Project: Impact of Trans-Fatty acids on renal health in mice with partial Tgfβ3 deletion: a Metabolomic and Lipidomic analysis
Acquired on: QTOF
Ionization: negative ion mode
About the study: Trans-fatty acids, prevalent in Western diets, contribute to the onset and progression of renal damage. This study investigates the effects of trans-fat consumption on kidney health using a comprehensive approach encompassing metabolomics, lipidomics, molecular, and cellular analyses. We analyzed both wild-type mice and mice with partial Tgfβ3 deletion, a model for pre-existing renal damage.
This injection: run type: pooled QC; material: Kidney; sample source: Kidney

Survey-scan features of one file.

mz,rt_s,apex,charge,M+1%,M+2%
900.573,852,1.5e3,-,-,-
906.489,852,1.3e3,-,-,-
1024.505,852,1.3e3,-,-,-
162.893,852,1.1e3,-,-,-
832.558,852,1.1e3,1,73,-
1041.131,852,9.9e2,1,87,-
370.003,852,9.1e2,-,-,-
1036.552,853,1.5e3,-,-,-
974.137,853,1.4e3,-,-,-
921.611,853,1.0e3,-,-,-
922.507,853,9.9e2,-,-,-
947.176,854,1.8e3,-,-,-
102.933,854,1.2e3,-,-,-
910.615,854,1.1e3,-,-,-
218.985,854,1.1e3,-,-,-
1027.121,854,9.7e2,-,-,-
799.567,854,9.0e2,-,-,-
191.953,855,1.0e3,-,-,-
968.103,856,4.0e3,1,58,41
773.531,856,3.9e3,-,-,-
934.451,856,2.2e3,1,52,-
918.476,856,1.4e3,-,-,-
819.542,856,1.3e3,-,-,-
919.477,856,1.3e3,-,-,-
950.491,856,1.1e3,-,-,-
1002.440,856,1.0e3,-,-,-
967.105,857,3.3e3,-,-,-
786.564,857,2.7e3,1,47,-
1024.933,857,1.2e3,-,-,-
992.481,858,1.8e3,1,72,-
986.466,858,1.4e3,-,-,-
888.448,858,9.4e2,-,-,-
156.894,858,9.0e2,-,-,-
999.522,858,8.9e2,-,-,-
672.497,859,2.2e3,1,46,-
828.094,859,2.1e3,-,-,-
933.447,859,1.9e3,-,-,-
798.560,859,1.3e3,-,-,-
151.007,859,1.2e3,-,-,-
867.185,859,1.1e3,1,79,-
